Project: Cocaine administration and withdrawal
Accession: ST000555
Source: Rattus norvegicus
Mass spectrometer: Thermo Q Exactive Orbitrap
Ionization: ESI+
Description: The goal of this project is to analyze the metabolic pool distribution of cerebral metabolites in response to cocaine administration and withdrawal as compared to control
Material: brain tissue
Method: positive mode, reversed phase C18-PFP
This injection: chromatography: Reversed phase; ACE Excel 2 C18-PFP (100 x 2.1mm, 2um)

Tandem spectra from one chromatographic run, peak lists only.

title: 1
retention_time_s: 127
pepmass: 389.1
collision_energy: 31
peakList:
  122.2: 1
  123.1: 9
  132.1: 2
  150.1: 31
  152.2: 4
  178.1: 2
  181.1: 4
  192.1: 46
  193.2: 2
  194.2: 5
  196.1: 100
  198.1: 48
  313.1: 2
  330.1: 33
  343.1: 2
  347.2: 4
  371.2: 2
  372.1: 1

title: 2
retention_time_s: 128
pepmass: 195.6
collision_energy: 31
peakList:
  70.1: 8
  89.1: 2
  121.1: 4
  133.2: 3
  137.1: 44
  150.1: 1
  151.2: 2
  154.1: 100
  163.9: 31
  167.1: 1
  177.1: 4
  178.1: 6
  179.1: 7

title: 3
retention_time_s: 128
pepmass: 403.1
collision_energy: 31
peakList:
  315.2: 27
  316.3: 3
  342.2: 1
  357.2: 100
  358.2: 16
  361.2: 3
  368.0: 2
  385.1: 10
  386.0: 13
  387.1: 2

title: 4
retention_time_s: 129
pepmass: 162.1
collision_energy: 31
peakList:
  58.4: 3
  69.2: 4
  72.3: 7
  77.0: 2
  87.2: 4
  88.1: 4
  99.0: 5
  100.0: 9
  101.2: 5
  102.0: 9
  103.1: 2
  105.0: 15
  106.1: 4
  112.1: 5
  115.2: 12
  116.1: 33
  117.1: 44
  118.1: 15
  119.3: 16
  120.2: 4
  121.1: 6
  129.0: 12
  130.1: 52
  131.0: 9
  132.1: 50
  133.2: 45
  134.3: 23
  135.1: 10
  141.1: 2
  143.1: 34
  144.1: 60
  145.1: 89
  146.2: 10
  148.0: 2
  152.7: 4
  162.1: 100

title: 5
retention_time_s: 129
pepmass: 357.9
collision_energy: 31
peakList:
  183.2: 8
  196.1: 100
  223.2: 8
  227.3: 18
  242.2: 12
  243.1: 7
  245.1: 6
  259.2: 9
  269.0: 13
  270.2: 8
  271.3: 22
  277.8: 6
  284.0: 6
  293.1: 7
  297.1: 10
  298.3: 8
  310.9: 21
  312.1: 24
  314.6: 9
  315.3: 11
  316.3: 9
  323.2: 7
  325.1: 10
  326.0: 22
  327.0: 7
  328.3: 7
  329.2: 9
  330.3: 14
  335.5: 7
  336.9: 6
  339.2: 26
  340.2: 51
  341.2: 14
  348.0: 36
  348.7: 8
  349.5: 9

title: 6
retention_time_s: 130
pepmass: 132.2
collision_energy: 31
peakList:
  86.2: 100
  113.0: 1
  114.1: 1

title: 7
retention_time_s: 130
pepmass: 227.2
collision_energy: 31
peakList:
  100.2: 5
  117.2: 2
  209.2: 100
  210.2: 3

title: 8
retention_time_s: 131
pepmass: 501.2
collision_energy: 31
peakList:
  353.1: 2
  354.3: 3
  355.2: 11
  370.2: 2
  371.3: 11
  372.2: 100
  425.5: 2
  426.2: 9
  441.2: 5
  442.1: 2
  483.2: 9

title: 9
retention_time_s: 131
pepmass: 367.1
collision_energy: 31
peakList:
  229.2: 13
  271.2: 4
  331.2: 11
  349.1: 100

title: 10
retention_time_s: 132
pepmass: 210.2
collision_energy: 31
peakList:
  191.2: 21
  192.2: 100
  193.1: 31

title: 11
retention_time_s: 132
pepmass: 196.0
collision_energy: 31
peakList:
  137.1: 43
  154.0: 100
  163.9: 4
  178.1: 1
  179.1: 5

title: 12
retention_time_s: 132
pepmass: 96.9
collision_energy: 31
peakList:
  55.2: 74
  68.2: 31
  69.1: 23
  78.9: 100

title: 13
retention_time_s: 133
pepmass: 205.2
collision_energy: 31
peakList:
  188.1: 100

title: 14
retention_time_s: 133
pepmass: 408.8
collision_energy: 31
peakList:
  146.2: 2
  188.1: 26
  205.1: 100

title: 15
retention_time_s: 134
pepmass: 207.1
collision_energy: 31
peakList:
  189.0: 100
  190.2: 11

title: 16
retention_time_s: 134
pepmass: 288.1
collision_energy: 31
peakList:
  85.1: 58
  86.2: 2
  109.1: 2
  125.8: 2
  127.0: 41
  128.1: 3
  144.2: 8
  145.1: 43
  146.1: 2
  186.3: 5
  187.1: 1
  229.1: 100
  230.1: 9
  243.1: 7

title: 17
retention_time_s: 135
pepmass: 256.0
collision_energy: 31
peakList:
  239.1: 100

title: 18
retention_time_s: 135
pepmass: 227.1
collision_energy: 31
peakList:
  100.1: 5
  117.2: 1
  209.2: 100
  210.1: 1

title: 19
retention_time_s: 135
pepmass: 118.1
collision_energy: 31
peakList:
  72.1: 100
  100.2: 3

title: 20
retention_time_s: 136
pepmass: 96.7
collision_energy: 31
peakList:
  55.1: 24
  67.2: 11
  68.0: 10
  69.2: 100
  79.1: 68

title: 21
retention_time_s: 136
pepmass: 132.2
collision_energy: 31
peakList:
  86.1: 100
  113.1: 1
  114.1: 2

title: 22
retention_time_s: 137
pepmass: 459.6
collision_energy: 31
peakList:
  156.1: 54
  157.2: 3
  186.2: 2
  226.2: 3
  275.4: 2
  341.3: 5
  353.2: 2
  357.2: 2
  358.2: 3
  358.8: 2
  368.1: 44
  368.9: 3
  377.3: 13
  378.3: 3
  393.6: 11
  394.3: 4
  395.3: 3
  402.9: 2
  410.8: 3
  412.4: 16
  413.3: 4
  414.2: 2
  420.7: 3
  422.0: 3
  426.7: 7
  427.3: 18
  431.2: 2
  438.3: 3
  439.4: 4
  441.0: 2
  442.1: 4
  443.3: 40
  444.4: 5
  446.1: 42
  449.9: 15
  450.6: 100

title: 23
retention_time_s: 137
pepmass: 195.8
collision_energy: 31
peakList:
  70.1: 2
  89.1: 2
  133.2: 2
  137.2: 2
  150.1: 1
  151.2: 2
  154.1: 6
  163.9: 100
  167.1: 2
  177.1: 4
  178.1: 4
  179.1: 2
  181.7: 2

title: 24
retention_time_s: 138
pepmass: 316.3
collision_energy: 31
peakList:
  102.1: 100
  103.2: 4
  115.1: 2
  123.1: 22
  124.2: 2
  128.2: 5
  133.1: 2
  184.2: 6
  255.0: 3
  298.2: 1

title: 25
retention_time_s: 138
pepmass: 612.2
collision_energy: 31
peakList:
  353.3: 6
  355.1: 6
  377.2: 12
  412.4: 5
  438.4: 7
  451.3: 11
  462.4: 6
  490.2: 25
  491.3: 6
  507.0: 5
  508.3: 23
  509.3: 7
  526.5: 20
  549.4: 9
  550.3: 9
  551.6: 20
  554.6: 25
  555.6: 7
  556.6: 20
  557.6: 9
  560.5: 21
  561.3: 6
  563.3: 8
  565.6: 9
  567.2: 6
  569.3: 39
  574.7: 83
  575.6: 6
  576.7: 5
  592.3: 10
  593.4: 5
  594.4: 35
  596.8: 5
  599.8: 11
  600.5: 100
  601.9: 5

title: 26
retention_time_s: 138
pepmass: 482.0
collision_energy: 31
peakList:
  175.1: 9
  197.1: 3
  228.2: 4
  241.2: 7
  258.2: 8
  276.4: 5
  287.3: 5
  288.2: 3
  306.6: 3
  315.4: 3
  358.3: 3
  364.9: 8
  365.5: 3
  373.1: 13
  407.9: 6
  413.5: 7
  416.4: 5
  421.8: 5
  422.5: 7
  427.5: 6
  441.3: 5
  442.4: 9
  443.1: 4
  444.3: 4
  448.0: 7
  449.2: 3
  455.5: 7
  456.4: 3
  461.6: 27
  464.3: 8
  465.1: 3
  467.3: 100
  470.1: 52
  471.0: 12
  472.5: 4
  476.0: 8

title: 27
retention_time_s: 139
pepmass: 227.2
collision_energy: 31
peakList:
  100.1: 6
  117.2: 2
  209.2: 100
  210.2: 3

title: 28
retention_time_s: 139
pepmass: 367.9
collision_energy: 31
peakList:
  211.3: 1
  236.0: 6
  269.0: 9
  292.6: 2
  303.9: 10
  305.1: 1
  314.7: 1
  332.2: 3
  338.1: 1
  349.3: 2
  350.2: 22
  353.4: 100
  354.3: 4
  356.1: 2
  356.8: 4

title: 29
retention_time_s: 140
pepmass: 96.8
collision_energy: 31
peakList:
  55.1: 36
  69.1: 55
  79.1: 100
  97.2: 3

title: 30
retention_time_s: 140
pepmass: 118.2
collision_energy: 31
peakList:
  72.1: 100
  100.1: 2
